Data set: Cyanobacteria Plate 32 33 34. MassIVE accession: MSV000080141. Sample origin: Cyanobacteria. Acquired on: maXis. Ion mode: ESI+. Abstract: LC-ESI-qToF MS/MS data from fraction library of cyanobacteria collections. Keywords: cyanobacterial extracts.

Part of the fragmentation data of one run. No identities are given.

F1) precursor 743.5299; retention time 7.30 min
BEGIN PEAKS
- 743.5302 ... 100%
- 711.4994 ... 2%
- 594.4427 ... 1%
- 712.5054 ... 1%
- 562.4167 ... 1%
END PEAKS

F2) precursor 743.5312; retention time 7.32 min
BEGIN PEAKS
- 743.5311 ... 100%
- 711.5015 ... 2%
- 712.5045 ... 1%
- 562.4197 ... 1%
- 594.4446 ... 1%
- 115.1124 ... 1%
END PEAKS

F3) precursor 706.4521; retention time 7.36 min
BEGIN PEAKS
- 706.4525 ... 100%
- 174.0881 ... 15%
- 216.1016 ... 12%
- 315.2079 ... 9%
- 195.1010 ... 9%
- 121.0630 ... 8%
- 497.3697 ... 8%
- 594.4446 ... 8%
- 199.1073 ... 7%
- 493.3099 ... 7%
- 131.0504 ... 6%
- 198.0883 ... 6%
- 529.4146 ... 6%
- 364.1389 ... 6%
END PEAKS

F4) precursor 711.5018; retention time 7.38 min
BEGIN PEAKS
- 711.5028 ... 100%
- 708.4103 ... 7%
- 708.4531 ... 6%
- 707.4600 ... 5%
- 679.4675 ... 5%
- 669.4880 ... 5%
- 137.0957 ... 5%
- 693.5497 ... 4%
- 169.1168 ... 4%
- 501.3890 ... 3%
- 119.0889 ... 3%
- 125.0583 ... 3%
END PEAKS

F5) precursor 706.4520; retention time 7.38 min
BEGIN PEAKS
- 706.4515 ... 100%
- 364.1386 ... 14%
- 115.1117 ... 14%
- 366.1606 ... 11%
- 174.0892 ... 9%
- 243.1609 ... 9%
- 111.0812 ... 8%
- 204.0970 ... 8%
- 187.0750 ... 7%
- 137.0964 ... 7%
- 200.1064 ... 7%
- 593.4451 ... 6%
- 186.0933 ... 6%
- 365.1439 ... 6%
END PEAKS

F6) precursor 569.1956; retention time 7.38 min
BEGIN PEAKS
- 567.3516 ... 100%
- 121.0639 ... 20%
- 560.1952 ... 18%
- 559.1912 ... 17%
- 569.1964 ... 14%
- 496.6633 ... 12%
- 202.0853 ... 11%
- 208.1375 ... 9%
- 203.0692 ... 9%
- 174.0891 ... 8%
- 386.1964 ... 8%
- 561.1942 ... 7%
- 175.0753 ... 7%
- 131.0310 ... 7%
END PEAKS

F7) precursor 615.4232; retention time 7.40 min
BEGIN PEAKS
- 615.4224 ... 100%
- 186.0879 ... 8%
- 448.2591 ... 5%
- 121.0635 ... 4%
- 613.3119 ... 4%
END PEAKS

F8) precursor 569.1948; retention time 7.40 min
BEGIN PEAKS
- 567.3483 ... 100%
- 121.0636 ... 19%
- 220.0969 ... 16%
- 202.0852 ... 14%
- 569.1955 ... 14%
- 367.1549 ... 13%
- 338.1594 ... 10%
- 559.1890 ... 9%
- 323.0387 ... 8%
- 560.1898 ... 7%
- 534.2356 ... 7%
- 226.1483 ... 7%
- 337.1002 ... 7%
- 343.1726 ... 7%
END PEAKS

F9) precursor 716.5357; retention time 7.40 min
BEGIN PEAKS
- 716.5344 ... 100%
- 713.5104 ... 32%
- 712.5054 ... 24%
- 714.5139 ... 15%
- 229.9979 ... 12%
- 115.1112 ... 11%
- 561.4140 ... 8%
- 505.3073 ... 8%
- 587.2385 ... 8%
- 669.4846 ... 8%
END PEAKS

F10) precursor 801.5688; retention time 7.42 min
BEGIN PEAKS
- 801.5700 ... 100%
- 275.2205 ... 23%
- 459.2534 ... 18%
- 257.2093 ... 15%
- 183.1749 ... 15%
- 345.2255 ... 13%
- 276.2238 ... 7%
- 201.1856 ... 5%
- 155.1074 ... 5%
- 202.1890 ... 4%
- 165.1683 ... 4%
- 127.0402 ... 4%
- 257.2459 ... 4%
- 799.4944 ... 3%
END PEAKS

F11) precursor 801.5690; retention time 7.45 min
BEGIN PEAKS
- 801.5689 ... 100%
- 459.2582 ... 20%
- 183.1754 ... 15%
- 115.1106 ... 11%
- 345.2288 ... 10%
- 275.2221 ... 7%
- 225.1831 ... 7%
- 127.0378 ... 7%
- 201.1906 ... 7%
- 257.2112 ... 7%
- 409.1540 ... 6%
- 346.2246 ... 5%
- 317.0694 ... 5%
- 155.0702 ... 5%
END PEAKS

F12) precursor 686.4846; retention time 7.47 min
BEGIN PEAKS
- 686.4860 ... 100%
- 103.0568 ... 16%
- 345.2297 ... 12%
- 216.1045 ... 11%
- 183.1817 ... 11%
- 561.4166 ... 11%
- 211.1368 ... 9%
- 346.1912 ... 9%
END PEAKS

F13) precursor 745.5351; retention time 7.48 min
BEGIN PEAKS
- 743.5281 ... 100%
- 745.5344 ... 17%
- 741.4927 ... 11%
- 742.4965 ... 5%
- 710.4729 ... 5%
- 711.5002 ... 2%
- 743.4324 ... 2%
END PEAKS

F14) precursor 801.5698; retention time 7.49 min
BEGIN PEAKS
- 801.5708 ... 100%
- 769.5436 ... 1%
- 621.4603 ... 1%
- 459.2552 ... 1%
- 275.2192 ... 1%
- 652.4823 ... 1%
- 743.5203 ... 1%
- 770.5408 ... 1%
- 619.4548 ... 1%
END PEAKS

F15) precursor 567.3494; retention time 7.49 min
BEGIN PEAKS
- 567.3508 ... 100%
- 121.0639 ... 12%
- 560.6859 ... 6%
- 135.0478 ... 6%
- 202.0835 ... 5%
- 220.0975 ... 5%
- 538.1837 ... 4%
- 559.1808 ... 4%
- 162.0889 ... 4%
- 298.1799 ... 4%
- 148.1117 ... 4%
- 149.0842 ... 4%
- 500.2189 ... 4%
- 150.0947 ... 4%
END PEAKS

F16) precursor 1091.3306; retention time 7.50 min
BEGIN PEAKS
- 1091.3275 ... 100%
- 1089.3287 ... 74%
- 546.1443 ... 9%
- 544.1473 ... 8%
- 207.1170 ... 7%
- 327.0607 ... 7%
- 174.0901 ... 6%
- 123.0775 ... 6%
- 547.1422 ... 5%
- 631.2408 ... 5%
- 121.0664 ... 5%
- 548.1487 ... 5%
- 545.1551 ... 4%
- 242.0686 ... 4%
END PEAKS

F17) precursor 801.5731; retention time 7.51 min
BEGIN PEAKS
- 801.5731 ... 100%
- 769.5440 ... 1%
- 770.5422 ... 1%
- 620.4556 ... 1%
END PEAKS

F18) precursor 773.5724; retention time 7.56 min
BEGIN PEAKS
- 773.5719 ... 100%
- 770.5490 ... 15%
- 769.5479 ... 11%
- 727.5356 ... 11%
- 771.5500 ... 10%
- 121.0633 ... 4%
- 198.0662 ... 3%
- 715.4939 ... 2%
- 728.5463 ... 2%
- 727.6144 ... 2%
END PEAKS

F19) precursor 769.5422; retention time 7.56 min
BEGIN PEAKS
- 769.5406 ... 100%
- 121.0651 ... 6%
- 559.4241 ... 6%
- 137.0933 ... 5%
- 323.2575 ... 4%
- 195.1358 ... 4%
- 727.5283 ... 4%
- 528.4214 ... 3%
- 720.5632 ... 3%
- 767.4714 ... 3%
- 719.5669 ... 3%
- 145.1000 ... 3%
- 386.2794 ... 3%
- 719.5239 ... 3%
END PEAKS

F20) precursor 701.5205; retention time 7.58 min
BEGIN PEAKS
- 701.5208 ... 100%
- 115.1108 ... 1%
END PEAKS

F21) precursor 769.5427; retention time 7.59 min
BEGIN PEAKS
- 701.5170 ... 100%
- 769.5455 ... 84%
- 702.5170 ... 47%
- 703.5220 ... 20%
- 200.0645 ... 14%
- 198.0637 ... 9%
- 207.1216 ... 6%
- 95.0890 ... 6%
- 559.4010 ... 5%
- 115.1151 ... 5%
- 751.5995 ... 5%
END PEAKS

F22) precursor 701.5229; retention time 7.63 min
BEGIN PEAKS
- 701.5234 ... 100%
- 115.1123 ... 2%
- 359.2466 ... 1%
- 669.4901 ... 1%
- 137.0960 ... 1%
- 457.3569 ... 1%
- 456.3565 ... 1%
- 359.7455 ... 1%
- 649.5151 ... 1%
- 488.3810 ... 1%
END PEAKS

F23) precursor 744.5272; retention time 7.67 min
BEGIN PEAKS
- 744.5300 ... 100%
- 198.0679 ... 87%
- 615.3508 ... 43%
- 200.0644 ... 21%
- 617.3531 ... 14%
- 359.2537 ... 14%
- 518.2365 ... 13%
- 623.2432 ... 13%
- 199.0707 ... 12%
- 616.3588 ... 12%
- 740.5016 ... 11%
- 741.4984 ... 11%
- 357.1591 ... 10%
- 517.2641 ... 9%
END PEAKS

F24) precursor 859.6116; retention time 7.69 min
BEGIN PEAKS
- 859.6124 ... 100%
- 195.1429 ... 2%
- 181.1317 ... 2%
- 845.5551 ... 2%
- 710.5206 ... 2%
- 803.4810 ... 2%
- 856.4525 ... 1%
- 828.5820 ... 1%
- 856.5223 ... 1%
- 646.4799 ... 1%
- 678.5037 ... 1%
- 115.1137 ... 1%
- 165.1093 ... 1%
- 827.5760 ... 1%
END PEAKS

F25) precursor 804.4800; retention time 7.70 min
BEGIN PEAKS
- 801.5715 ... 100%
- 802.5737 ... 73%
- 804.4799 ... 64%
- 459.2568 ... 19%
- 800.5273 ... 7%
- 460.2632 ... 7%
- 802.4933 ... 6%
- 154.1239 ... 6%
- 275.2224 ... 6%
- 677.4963 ... 5%
- 124.0854 ... 5%
- 461.2603 ... 4%
- 769.5266 ... 4%
- 244.1335 ... 4%
END PEAKS

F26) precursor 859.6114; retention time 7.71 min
BEGIN PEAKS
- 859.6111 ... 100%
- 229.1591 ... 2%
- 179.1323 ... 2%
- 165.1096 ... 2%
- 543.3860 ... 2%
- 257.1591 ... 2%
- 678.4902 ... 2%
- 608.1849 ... 2%
- 303.2607 ... 1%
- 827.5824 ... 1%
- 857.5275 ... 1%
END PEAKS

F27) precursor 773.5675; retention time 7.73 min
BEGIN PEAKS
- 773.5721 ... 100%
- 771.5530 ... 27%
- 727.5355 ... 18%
- 728.5341 ... 12%
- 206.0800 ... 8%
- 702.5192 ... 8%
- 290.1370 ... 7%
- 155.1075 ... 6%
- 195.1372 ... 6%
- 198.0694 ... 5%
- 729.5518 ... 4%
- 771.4250 ... 4%
- 701.5272 ... 4%
- 131.0519 ... 4%
END PEAKS

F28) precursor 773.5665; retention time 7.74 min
BEGIN PEAKS
- 773.5706 ... 100%
- 727.5347 ... 27%
- 771.5559 ... 24%
- 728.5352 ... 15%
- 702.5151 ... 10%
- 269.2073 ... 10%
- 715.5248 ... 10%
- 770.5384 ... 8%
- 469.3520 ... 8%
- 143.1421 ... 8%
- 703.5281 ... 8%
- 771.4205 ... 7%
- 264.1228 ... 7%
- 290.1594 ... 6%
END PEAKS

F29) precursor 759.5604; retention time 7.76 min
BEGIN PEAKS
- 759.5621 ... 100%
- 514.3937 ... 1%
- 546.4200 ... 1%
END PEAKS

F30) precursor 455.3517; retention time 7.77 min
BEGIN PEAKS
- 239.1498 ... 100%
- 261.1333 ... 21%
- 240.1521 ... 19%
- 133.0837 ... 12%
- 177.1125 ... 8%
- 325.2862 ... 7%
- 338.2803 ... 6%
- 241.1496 ... 6%
- 436.3676 ... 5%
- 452.3850 ... 5%
END PEAKS

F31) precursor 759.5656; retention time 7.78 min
BEGIN PEAKS
- 759.5651 ... 100%
- 115.1120 ... 2%
- 137.0962 ... 1%
- 546.4234 ... 1%
- 727.5345 ... 1%
- 514.3951 ... 1%
- 706.5562 ... 1%
- 388.7679 ... 1%
- 388.2671 ... 1%
- 111.0797 ... 1%
- 116.1165 ... 1%
- 515.4009 ... 1%
- 225.1844 ... 1%
END PEAKS

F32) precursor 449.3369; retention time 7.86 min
BEGIN PEAKS
- 239.1494 ... 100%
- 133.0837 ... 16%
- 435.3660 ... 11%
- 177.1111 ... 7%
- 195.1221 ... 3%
END PEAKS

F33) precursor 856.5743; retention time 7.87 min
BEGIN PEAKS
- 856.5757 ... 100%
- 124.0863 ... 11%
- 678.5012 ... 9%
- 299.1542 ... 9%
- 181.0957 ... 9%
- 803.5535 ... 8%
- 824.5468 ... 8%
- 759.5554 ... 7%
- 263.1426 ... 7%
- 854.4895 ... 6%
- 761.5565 ... 6%
- 369.1569 ... 5%
- 125.0826 ... 5%
- 159.0853 ... 5%
END PEAKS

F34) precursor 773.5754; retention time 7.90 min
BEGIN PEAKS
- 773.5745 ... 100%
- 398.2593 ... 3%
- 163.1130 ... 3%
- 769.5420 ... 2%
- 129.0657 ... 2%
- 200.0629 ... 2%
- 701.5241 ... 2%
- 396.2528 ... 2%
- 131.0574 ... 2%
- 137.0573 ... 2%
- 727.5416 ... 1%
- 758.9915 ... 1%
END PEAKS

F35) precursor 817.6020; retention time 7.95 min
BEGIN PEAKS
- 817.6023 ... 100%
- 115.1141 ... 1%
- 199.1629 ... 1%
- 114.1261 ... 1%
- 759.5613 ... 1%
- 797.6213 ... 1%
- 814.5085 ... 1%
- 111.0822 ... 1%
- 540.4100 ... 1%
- 130.0680 ... 1%
- 137.0977 ... 1%
- 225.1875 ... 1%
- 195.1337 ... 1%
- 307.2176 ... 1%
END PEAKS

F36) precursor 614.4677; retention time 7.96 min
BEGIN PEAKS
- 611.2753 ... 100%
- 612.2820 ... 32%
- 614.4734 ... 31%
- 610.2786 ... 14%
- 477.2150 ... 13%
- 537.2345 ... 12%
- 517.2539 ... 11%
- 105.0721 ... 11%
- 579.2514 ... 10%
- 612.5010 ... 10%
- 551.2634 ... 10%
- 561.2381 ... 10%
- 592.2650 ... 8%
- 552.2645 ... 8%
END PEAKS

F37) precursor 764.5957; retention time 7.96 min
BEGIN PEAKS
- 760.5626 ... 100%
- 761.5659 ... 55%
- 762.5688 ... 19%
- 143.1419 ... 4%
- 198.0691 ... 4%
- 213.1521 ... 3%
- 173.0437 ... 3%
- 719.5573 ... 3%
- 247.1708 ... 3%
- 183.1762 ... 3%
- 495.3832 ... 3%
- 137.0966 ... 3%
- 751.5838 ... 2%
- 91.0540 ... 2%
END PEAKS

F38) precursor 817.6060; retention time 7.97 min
BEGIN PEAKS
- 817.6069 ... 100%
- 115.1123 ... 1%
- 137.0958 ... 1%
- 572.4389 ... 1%
- 604.4669 ... 1%
- 116.1150 ... 1%
- 195.1402 ... 1%
END PEAKS

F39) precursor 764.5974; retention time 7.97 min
BEGIN PEAKS
- 760.5640 ... 100%
- 761.5664 ... 52%
- 762.5668 ... 19%
- 115.1114 ... 10%
- 137.0965 ... 7%
- 539.4086 ... 6%
- 221.1507 ... 4%
- 225.1841 ... 4%
- 199.1682 ... 4%
- 159.1136 ... 3%
- 603.4631 ... 3%
- 105.0691 ... 3%
- 759.5677 ... 3%
- 215.1810 ... 3%
END PEAKS

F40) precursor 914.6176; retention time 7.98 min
BEGIN PEAKS
- 914.6162 ... 100%
- 118.0853 ... 10%
- 882.5912 ... 7%
- 912.5447 ... 7%
- 884.5761 ... 6%
- 225.1835 ... 6%
- 817.6121 ... 6%
- 883.5948 ... 6%
- 818.6128 ... 6%
- 144.1455 ... 6%
- 264.1241 ... 5%
- 206.0782 ... 4%
- 788.5468 ... 4%
- 124.0863 ... 4%
END PEAKS

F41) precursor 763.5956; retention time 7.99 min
BEGIN PEAKS
- 760.5632 ... 100%
- 759.5604 ... 91%
- 761.5660 ... 48%
- 115.1104 ... 5%
- 137.0970 ... 4%
- 169.1220 ... 3%
- 111.0816 ... 3%
- 507.3827 ... 2%
- 539.4121 ... 2%
- 221.1504 ... 2%
END PEAKS

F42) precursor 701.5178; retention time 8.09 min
BEGIN PEAKS
- 701.5173 ... 100%
- 699.4855 ... 5%
- 115.1108 ... 3%
- 698.3735 ... 3%
- 698.4515 ... 2%
- 265.1909 ... 2%
END PEAKS

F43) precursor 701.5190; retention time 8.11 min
BEGIN PEAKS
- 701.5178 ... 100%
- 698.4419 ... 3%
- 699.3564 ... 3%
- 572.3497 ... 2%
- 699.5018 ... 2%
- 571.3506 ... 2%
- 690.4509 ... 2%
- 275.1680 ... 2%
END PEAKS

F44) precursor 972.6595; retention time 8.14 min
BEGIN PEAKS
- 972.6594 ... 100%
- 940.6335 ... 6%
- 941.6384 ... 6%
- 143.1420 ... 3%
- 845.5934 ... 3%
- 942.6241 ... 2%
- 912.5927 ... 2%
- 813.5698 ... 1%
END PEAKS

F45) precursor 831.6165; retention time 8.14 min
BEGIN PEAKS
- 831.6158 ... 100%
- 829.4969 ... 5%
- 173.1124 ... 3%
- 279.2270 ... 3%
- 828.5533 ... 2%
- 759.5543 ... 2%
- 173.1537 ... 2%
END PEAKS

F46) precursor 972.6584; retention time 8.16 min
BEGIN PEAKS
- 972.6610 ... 100%
- 845.5953 ... 6%
- 940.6184 ... 6%
- 125.0790 ... 5%
END PEAKS

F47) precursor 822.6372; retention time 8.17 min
BEGIN PEAKS
- 818.6026 ... 100%
- 819.6069 ... 75%
- 820.6080 ... 25%
- 817.6008 ... 9%
- 195.1382 ... 6%
- 225.1849 ... 6%
- 137.1004 ... 5%
- 818.5307 ... 4%
- 115.1116 ... 4%
- 149.0928 ... 3%
- 324.2945 ... 3%
- 455.8011 ... 3%
- 279.1993 ... 3%
END PEAKS

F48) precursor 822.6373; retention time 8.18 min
BEGIN PEAKS
- 818.6053 ... 100%
- 819.6062 ... 78%
- 820.6060 ... 35%
- 817.5973 ... 7%
- 251.2009 ... 6%
- 455.3011 ... 6%
- 155.1075 ... 6%
- 820.4641 ... 4%
- 123.0897 ... 3%
END PEAKS

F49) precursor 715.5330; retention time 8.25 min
BEGIN PEAKS
- 715.5330 ... 100%
- 713.5162 ... 13%
- 571.3980 ... 1%
- 265.2297 ... 1%
- 502.3979 ... 1%
- 163.0769 ... 1%
- 503.3875 ... 1%
- 712.5843 ... 1%
- 360.2639 ... 1%
- 573.2386 ... 1%
- 129.1300 ... 1%
END PEAKS

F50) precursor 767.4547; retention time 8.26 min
BEGIN PEAKS
- 767.4517 ... 100%
- 765.5078 ... 9%
- 273.1788 ... 6%
- 548.2928 ... 6%
- 764.5135 ... 5%
- 763.5214 ... 5%
- 631.4153 ... 5%
- 764.5694 ... 5%
- 441.2198 ... 4%
- 641.3182 ... 4%
- 491.2453 ... 3%
- 336.1506 ... 3%
END PEAKS

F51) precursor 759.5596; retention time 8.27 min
BEGIN PEAKS
- 759.5593 ... 100%
- 409.1861 ... 2%
- 175.1077 ... 1%
- 115.1120 ... 1%
- 327.2512 ... 1%
- 201.1093 ... 1%
- 528.3521 ... 1%
- 222.1115 ... 1%
- 757.4337 ... 1%
- 401.2152 ... 1%
- 728.5357 ... 1%
END PEAKS

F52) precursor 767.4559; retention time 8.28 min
BEGIN PEAKS
- 767.4521 ... 100%
- 763.4990 ... 7%
- 585.1657 ... 4%
- 765.5200 ... 4%
- 549.3374 ... 4%
- 680.5013 ... 3%
- 495.2569 ... 3%
- 253.1800 ... 3%
- 618.3747 ... 3%
END PEAKS

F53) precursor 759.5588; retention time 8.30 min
BEGIN PEAKS
- 759.5596 ... 100%
- 757.5407 ... 3%
- 409.1915 ... 3%
- 137.0956 ... 2%
- 201.1194 ... 2%
- 185.1304 ... 2%
- 101.0596 ... 2%
- 757.3349 ... 1%
- 283.2713 ... 1%
- 756.5173 ... 1%
- 514.3951 ... 1%
- 138.0968 ... 1%
- 707.5574 ... 1%
- 756.5657 ... 1%
END PEAKS

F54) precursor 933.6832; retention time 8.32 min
BEGIN PEAKS
- 933.6831 ... 100%
- 309.2434 ... 4%
- 202.0837 ... 4%
- 137.1000 ... 3%
- 257.2124 ... 3%
- 317.2036 ... 3%
- 931.6434 ... 3%
- 528.3773 ... 2%
END PEAKS

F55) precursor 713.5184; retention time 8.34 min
BEGIN PEAKS
- 713.5187 ... 100%
- 681.4930 ... 2%
- 564.4319 ... 1%
- 649.4629 ... 1%
- 533.4092 ... 1%
- 283.2631 ... 1%
- 143.1415 ... 1%
- 397.2971 ... 1%
END PEAKS

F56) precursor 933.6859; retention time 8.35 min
BEGIN PEAKS
- 933.6844 ... 100%
- 137.0939 ... 9%
- 115.1078 ... 8%
- 198.0665 ... 5%
- 222.1094 ... 5%
- 139.1027 ... 3%
- 216.1436 ... 3%
END PEAKS

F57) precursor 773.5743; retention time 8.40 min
BEGIN PEAKS
- 773.5752 ... 100%
- 771.5621 ... 13%
- 771.4702 ... 4%
- 771.3755 ... 3%
- 769.4689 ... 3%
- 137.0972 ... 3%
- 770.4437 ... 3%
- 644.3914 ... 3%
- 149.1248 ... 2%
- 770.3680 ... 2%
- 262.2576 ... 2%
END PEAKS

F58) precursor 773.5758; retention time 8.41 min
BEGIN PEAKS
- 773.5754 ... 100%
- 771.5585 ... 6%
- 129.1270 ... 1%
- 211.0676 ... 1%
- 137.0973 ... 1%
- 741.5438 ... 1%
- 111.0798 ... 1%
- 771.3658 ... 1%
- 143.0636 ... 1%
- 163.1103 ... 1%
- 130.1274 ... 1%
- 391.2859 ... 1%
- 720.5740 ... 1%
- 324.2602 ... 1%
END PEAKS

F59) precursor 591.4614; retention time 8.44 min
BEGIN PEAKS
- 393.3515 ... 100%
- 588.4469 ... 64%
- 589.4553 ... 48%
- 215.1257 ... 48%
- 469.2356 ... 48%
- 341.2617 ... 43%
- 589.4134 ... 40%
- 411.3663 ... 40%
- 557.4180 ... 37%
- 555.3992 ... 34%
- 119.0880 ... 31%
- 263.2153 ... 30%
- 148.0805 ... 30%
- 573.3998 ... 30%
END PEAKS

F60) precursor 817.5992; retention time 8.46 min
BEGIN PEAKS
- 817.5996 ... 100%
- 815.5854 ... 6%
- 785.4407 ... 5%
- 351.1376 ... 4%
- 173.1450 ... 4%
END PEAKS
